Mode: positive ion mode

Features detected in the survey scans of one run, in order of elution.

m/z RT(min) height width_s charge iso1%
187.0 0.03 1.6e2 1 - -
181.0 0.08 1.8e2 1 - -
162.1 0.12 1.8e2 1 - -
187.0 0.12 1.8e2 1 - -
110.0 0.15 2.1e2 1 - -
184.0 0.16 2.2e2 1 - -
110.0 0.18 2.0e2 2 - -
184.0 0.23 2.2e2 1 - -
181.0 0.24 1.9e2 1 - -
162.1 0.33 2.0e2 1 - -
162.1 0.38 2.1e2 1 - -
162.1 0.43 1.8e2 1 - -
157.0 0.44 2.2e2 2 - -
162.1 0.46 1.7e2 1 - -
162.1 0.49 2.2e2 3 - -
89.5 0.49 2.2e2 2 - -
157.0 0.50 2.1e2 3 - -
83.1 0.53 2.1e2 2 - -
157.0 0.55 2.1e2 2 - -
157.0 0.60 1.8e2 1 - -
83.1 0.62 2.0e2 2 - -
157.0 0.63 2.0e2 2 - -
162.1 0.65 2.0e2 1 - -
155.0 0.65 2.2e2 1 - -
162.1 0.66 1.9e2 0 - -
155.0 0.67 1.9e2 0 - -
157.0 0.70 2.2e2 1 - -
83.1 0.75 2.1e2 8 - -
157.0 0.77 2.0e2 2 - -
134.1 0.78 1.7e2 1 - -
160.0 0.79 2.1e2 1 - -
155.0 0.80 1.9e2 1 - -
187.0 0.82 1.8e2 1 - -
155.0 0.83 1.8e2 2 - -
83.1 0.86 2.2e2 2 - -
155.0 0.87 1.9e2 1 - -
157.0 0.88 1.9e2 1 - -
162.1 0.92 1.8e2 2 - -
155.0 0.97 2.1e2 2 - -
157.0 1.24 1.8e2 2 - -
155.0 1.26 1.8e2 0 - -
155.0 1.28 1.6e2 1 - -
157.0 1.28 1.9e2 1 - -
160.0 1.32 1.9e2 1 - -
162.1 1.33 2.0e2 1 - -
170.0 1.35 2.2e2 6 - -
162.1 1.36 1.7e2 1 - -
114.0 1.37 2.1e2 1 - -
157.0 1.38 1.9e2 1 - -
114.0 1.39 1.9e2 1 - -
162.1 1.45 2.2e2 3 - -
157.0 1.45 1.9e2 1 - -
157.0 1.48 1.7e2 1 - -
114.0 1.50 1.9e2 1 - -
157.0 1.52 2.0e2 2 - -
157.0 1.56 1.9e2 1 - -
114.0 1.57 1.9e2 1 - -
157.0 1.57 1.7e2 2 - -
162.1 1.58 2.1e2 5 - -
162.1 1.60 2.0e2 1 - -
114.0 1.60 2.2e2 3 - -
155.0 1.61 2.0e2 1 - -
155.0 1.63 2.2e2 2 - -
114.0 1.68 2.0e2 1 - -
162.1 1.68 2.0e2 2 - -
114.0 1.73 2.0e2 1 - -
185.0 1.85 2.2e2 1 - -
162.1 1.99 2.0e2 2 - -
114.0 1.99 2.0e2 3 - -
89.5 2.10 1.8e2 2 - -
185.0 2.12 2.2e2 1 - -
162.1 2.15 2.0e2 2 - -
89.5 2.17 1.9e2 1 - -
114.0 2.18 1.8e2 1 - -
185.0 2.19 2.1e2 1 - -
114.0 2.21 2.0e2 1 - -
89.5 2.22 1.9e2 2 - -
114.0 2.25 1.7e2 1 - -
185.0 2.26 1.8e2 1 - -
162.1 2.30 2.2e2 2 - -
162.1 2.35 2.2e2 2 - -
114.0 2.36 1.7e2 1 - -
162.1 2.39 1.7e2 1 - -
162.1 2.45 1.9e2 2 - -
162.1 2.50 2.0e2 1 - -
89.5 2.54 1.8e2 1 - -
89.5 2.61 2.0e2 1 - -
114.0 2.63 1.8e2 1 - -
162.1 2.64 2.2e2 4 - -
129.0 2.70 2.2e2 5 - -
194.1 2.71 1.8e2 1 - -
129.0 2.74 2.1e2 0 - -
129.0 2.77 2.0e2 1 - -
162.1 2.79 2.0e2 1 - -
129.0 2.84 2.0e2 2 - -
194.1 2.86 2.0e2 1 - -
60.0 2.89 1.6e2 1 - -
129.0 2.90 2.2e2 2 - -
162.1 2.96 2.2e2 1 - -
194.1 2.97 2.2e2 1 - -
60.0 2.97 1.7e2 2 - -
60.0 3.02 2.1e2 1 - -
162.1 3.04 1.8e2 1 - -
60.0 3.07 1.9e2 1 - -
129.0 3.10 2.1e2 2 - -
89.5 3.14 1.4e2 1 - -
60.0 3.16 1.8e2 1 - -
162.1 3.16 1.8e2 1 - -
129.0 3.21 2.0e2 1 - -
60.0 3.21 2.1e2 2 - -
162.1 3.24 2.1e2 2 - -
60.0 3.24 2.1e2 2 - -
129.0 3.26 1.7e2 1 - -
162.1 3.27 1.7e2 2 - -
129.0 3.31 2.1e2 2 - -
162.1 3.38 2.2e2 1 - -
194.1 3.40 2.2e2 1 - -
162.1 3.43 2.0e2 1 - -
162.1 3.47 2.2e2 2 - -
194.1 3.50 2.2e2 1 - -
162.1 3.53 1.8e2 1 - -
142.0 3.55 2.0e2 3 - -
162.1 3.55 2.0e2 2 - -
194.1 3.61 2.1e2 2 - -
142.0 3.65 1.9e2 1 - -
142.0 3.73 1.8e2 0 - -
194.1 3.76 2.1e2 1 - -
162.1 3.77 2.1e2 1 - -
142.0 3.79 1.7e2 1 - -
194.1 3.81 1.6e2 1 - -
162.1 3.87 2.0e2 1 - -
194.1 3.90 1.9e2 1 - -
162.1 3.92 1.8e2 2 - -
194.1 3.93 2.0e2 1 - -
194.1 4.01 2.0e2 1 - -
194.1 4.06 2.0e2 1 - -
162.1 4.09 2.2e2 1 - -
162.1 4.14 2.0e2 3 - -
162.1 4.31 2.0e2 1 - -
162.1 4.32 2.0e2 1 - -
162.1 4.37 1.9e2 2 - -
162.1 4.41 2.0e2 1 - -
194.1 4.43 2.2e2 1 - -
162.1 4.44 2.1e2 1 - -
224.1 4.46 1.8e2 1 - -
194.1 4.49 1.8e2 1 - -
162.1 4.54 2.2e2 5 - -
162.1 4.62 2.0e2 2 - -
162.1 4.68 2.1e2 1 - -
162.1 4.72 2.2e2 2 - -
155.0 4.80 2.1e2 2 - -
162.1 4.81 2.0e2 0 - -
122.1 4.81 1.5e2 1 - -
194.1 4.82 2.2e2 1 - -
162.1 4.83 2.1e2 1 - -
162.1 4.86 2.2e2 3 - -
194.1 4.88 1.9e2 1 - -
187.0 4.89 2.1e2 1 - -
224.1 5.01 2.2e2 1 - -
155.0 5.07 2.1e2 2 - -
122.1 5.08 2.1e2 2 - -
155.0 5.13 2.0e2 2 - -
134.1 5.14 1.9e2 1 - -
122.1 5.18 2.0e2 1 - -
194.1 5.32 2.1e2 1 - -
122.1 5.33 2.1e2 2 - -
122.1 5.39 1.8e2 2 - -
155.0 5.52 2.2e2 2 - -
155.0 5.56 2.0e2 1 - -
187.0 5.57 2.2e2 1 - -
187.0 5.64 2.2e2 1 - -
162.1 5.67 2.2e2 1 - -
134.1 5.67 1.7e2 1 - -
194.1 5.70 2.2e2 2 - -
162.1 5.78 2.1e2 4 - -
155.0 5.82 2.2e2 2 - -
194.1 5.87 1.7e2 1 - -
155.0 6.05 2.0e2 2 - -
134.1 6.14 1.8e2 1 - -
155.0 6.14 1.9e2 0 - -
155.0 6.17 2.2e2 4 - -
194.1 6.19 2.2e2 1 - -
187.0 6.24 2.1e2 1 - -
155.0 6.26 2.0e2 1 - -
107.1 6.36 2.2e2 2 - -
155.0 6.45 1.8e2 3 - -
155.0 6.47 2.1e2 1 - -
155.0 6.54 2.0e2 1 - -
155.0 6.63 1.8e2 1 - -
155.0 6.65 1.8e2 0 - -
155.0 6.70 1.9e2 1 - -
155.0 6.73 2.1e2 1 - -
194.1 6.78 2.0e2 1 - -
155.0 6.97 2.0e2 2 - -
331.2 7.12 2.1e2 2 - -
183.0 7.16 2.1e2 1 - -
183.0 7.19 2.1e2 1 - -
183.0 7.29 1.8e2 1 - -
183.0 7.54 2.0e2 1 - -
155.0 7.60 1.9e2 1 - -
155.0 7.75 1.8e2 2 - -
155.0 7.78 1.6e2 1 - -
155.0 7.84 1.6e2 1 - -
194.1 7.89 1.8e2 1 - -
183.0 7.95 2.0e2 1 - -
183.0 8.03 2.1e2 1 - -
183.0 8.09 2.0e2 1 - -
155.0 8.13 1.3e2 1 - -
183.0 8.21 2.0e2 1 - -
183.0 8.32 2.2e2 2 - -
155.0 8.37 1.6e2 1 - -
155.0 8.50 1.5e2 1 - -
155.0 8.70 1.7e2 1 - -
183.0 8.73 2.0e2 2 - -
185.0 8.73 1.7e2 1 - -
183.0 8.81 1.9e2 1 - -
213.1 8.95 2.0e2 2 - -
185.0 9.06 1.9e2 1 - -
214.2 9.14 1.9e2 1 - -
211.1 9.19 2.0e2 1 - -
211.1 9.22 2.1e2 2 - -
155.0 9.26 1.8e2 1 - -
111.0 9.28 2.0e2 1 - -
185.0 9.53 2.2e2 1 - -
111.0 9.73 2.2e2 1 - -
185.0 9.77 2.1e2 2 - -
185.0 9.79 2.1e2 1 - -
111.0 9.84 2.1e2 1 - -
111.0 9.86 1.8e2 1 - -
185.0 9.88 2.0e2 1 - -
185.0 9.96 1.8e2 2 - -
111.0 10.04 2.2e2 2 - -
185.0 10.09 2.2e2 3 - -
185.0 10.12 2.0e2 1 - -
111.0 10.12 2.0e2 2 - -
111.0 10.16 2.2e2 1 - -
185.0 10.38 2.2e2 4 - -
185.0 10.40 2.0e2 1 - -
185.0 10.52 2.2e2 4 - -
111.0 10.79 2.1e2 2 - -
185.0 10.85 2.2e2 1 - -
172.0 11.07 2.2e2 1 - -
172.0 11.59 2.0e2 1 - -
172.0 11.62 2.2e2 1 - -
172.0 11.70 1.9e2 0 - -
172.0 11.77 1.8e2 1 - -
172.0 11.82 2.2e2 2 - -
235.2 11.97 1.9e2 1 - -
172.0 12.00 2.2e2 2 - -
172.0 12.03 1.8e2 1 - -
172.0 12.12 1.9e2 2 - -
172.0 12.19 1.8e2 1 - -
172.0 12.34 1.9e2 1 - -
172.0 12.38 2.0e2 2 - -
214.1 12.43 2.2e2 3 - -
172.0 12.52 2.1e2 1 - -
214.1 12.54 2.1e2 3 - -
196.1 12.54 2.0e2 2 - -
200.0 12.92 2.0e2 1 - -
131.0 12.97 2.2e2 4 - -
140.0 13.02 1.8e2 1 - -
131.0 13.03 2.0e2 1 - -
131.0 13.05 2.0e2 1 - -
200.0 13.06 2.2e2 2 - -
200.0 13.08 2.2e2 1 - -
140.0 13.12 1.8e2 1 - -
200.0 13.16 2.0e2 1 - -
214.1 13.23 2.2e2 6 - -
140.0 13.29 2.1e2 1 - -
200.0 13.29 2.0e2 0 - -
214.1 13.30 2.0e2 1 - -
140.0 13.33 2.0e2 1 - -
214.1 13.35 2.1e2 2 - -
131.0 13.35 1.8e2 1 - -
131.0 13.39 2.0e2 2 - -
136.1 13.40 1.7e2 1 - -
131.0 13.44 2.2e2 1 - -
131.0 13.47 1.9e2 1 - -
200.0 13.50 2.0e2 1 - -
140.0 13.53 1.8e2 1 - -
214.1 13.53 2.2e2 5 - -
112.0 13.55 2.0e2 1 - -
140.0 13.56 2.0e2 1 - -
131.0 13.58 2.0e2 2 - -
140.0 13.59 1.8e2 1 - -
214.1 13.60 1.9e2 2 - -
140.0 13.62 1.8e2 0 - -
140.0 13.63 2.0e2 1 - -
214.1 13.65 2.1e2 1 - -
131.0 13.69 2.0e2 1 - -
140.0 13.70 2.2e2 1 - -
131.0 13.76 2.1e2 1 - -
214.1 13.77 2.0e2 1 - -
131.0 13.79 1.8e2 2 - -
214.1 13.85 2.1e2 2 - -
131.0 13.86 2.0e2 1 - -
214.1 13.90 2.0e2 1 - -
200.0 13.90 1.9e2 1 - -
140.0 13.92 2.1e2 4 - -
187.0 13.92 2.1e2 2 - -
170.0 13.93 2.1e2 3 - -
131.0 13.95 1.8e2 1 - -
136.1 13.95 1.9e2 1 - -
214.1 13.97 2.0e2 2 - -
140.0 14.00 2.0e2 2 - -
214.1 14.00 2.2e2 4 - -
112.0 14.01 1.8e2 0 - -
140.0 14.03 2.1e2 1 - -
170.0 14.06 2.2e2 1 - -
214.1 14.06 2.0e2 1 - -
140.0 14.15 2.0e2 1 - -
170.0 14.20 1.6e2 1 - -
170.0 14.25 1.9e2 2 - -
214.1 14.25 2.1e2 2 - -
112.0 14.26 1.8e2 1 - -
170.0 14.29 2.2e2 2 - -
214.1 14.31 2.0e2 1 - -
112.0 14.35 1.7e2 1 - -
214.1 14.35 2.0e2 1 - -
140.0 14.35 2.1e2 1 - -
214.1 14.37 2.0e2 2 - -
170.0 14.39 1.9e2 1 - -
112.0 14.41 1.6e2 1 - -
214.1 14.45 2.0e2 3 - -
170.0 14.45 1.8e2 1 - -
131.0 14.49 1.6e2 1 - -
187.0 14.50 2.2e2 2 - -
112.0 14.50 2.1e2 4 - -
187.0 14.56 2.1e2 2 - -
136.1 14.56 2.0e2 1 - -
214.1 14.58 1.8e2 1 - -
187.0 14.59 2.1e2 2 - -
214.1 14.61 2.0e2 2 - -
308.3 14.65 1.9e2 2 - -
187.0 14.66 2.2e2 2 - -
170.0 14.67 1.9e2 1 - -
112.0 14.68 2.2e2 3 - -
187.0 14.69 1.8e2 1 - -
136.1 14.72 2.1e2 2 - -
214.1 14.75 2.2e2 1 - -
187.0 14.77 1.9e2 1 - -
214.1 14.80 1.9e2 1 - -
112.0 14.81 2.2e2 1 - -
136.1 14.83 1.9e2 1 - -
187.0 14.83 2.1e2 1 - -
187.0 14.85 2.1e2 1 - -
187.0 14.86 2.0e2 1 - -
221.2 14.93 2.2e2 0 - -
187.0 14.95 1.9e2 1 - -
187.0 15.04 2.2e2 2 - -
187.0 15.06 2.2e2 1 - -
136.1 15.07 2.2e2 1 - -
112.0 15.13 2.2e2 2 - -
136.1 15.13 2.2e2 1 - -
187.0 15.14 2.2e2 1 - -
214.1 15.15 2.0e2 1 - -
214.1 15.18 1.8e2 1 - -
187.0 15.21 2.0e2 1 - -
214.1 15.22 2.1e2 2 - -
136.1 15.23 2.2e2 1 - -
214.1 15.33 2.2e2 1 - -
187.0 15.33 2.2e2 3 - -
187.0 15.35 2.2e2 1 - -
187.0 15.39 2.2e2 1 - -
187.0 15.44 2.2e2 2 - -
136.1 15.49 2.1e2 0 - -
187.0 15.49 2.0e2 1 - -
136.1 15.53 2.2e2 1 - -
64.0 15.55 1.4e2 1 - -
214.1 15.56 2.1e2 2 - -
136.1 15.63 2.1e2 1 - -
214.1 15.72 1.9e2 1 - -
187.0 15.80 2.2e2 1 - -
214.1 15.85 2.1e2 1 - -
64.0 15.97 1.4e2 0 - -
214.1 15.97 1.9e2 2 - -
214.1 16.05 1.9e2 2 - -
64.0 16.10 1.8e2 1 - -
64.0 16.13 1.7e2 1 - -
214.1 16.15 2.2e2 2 - -
224.0 16.23 2.0e2 1 - -
214.1 16.27 1.8e2 1 - -
577.5 16.42 2.0e2 1 - -
142.0 16.48 1.7e2 1 - -
214.1 16.52 1.9e2 1 - -
142.0 16.52 1.8e2 1 - -
214.1 16.57 1.8e2 1 - -
159.0 16.62 2.0e2 2 - -
142.0 16.63 1.6e2 1 - -
214.1 16.68 2.1e2 2 - -
159.0 16.69 2.1e2 2 - -
64.0 16.71 1.8e2 2 - -
159.0 16.76 2.1e2 2 - -
64.0 16.77 1.7e2 1 - -
214.1 16.78 1.7e2 1 - -
64.0 16.86 1.8e2 1 - -
159.0 16.88 1.6e2 1 - -
159.0 16.94 2.0e2 1 - -
142.0 16.95 2.0e2 1 - -
224.0 16.99 1.9e2 1 - -
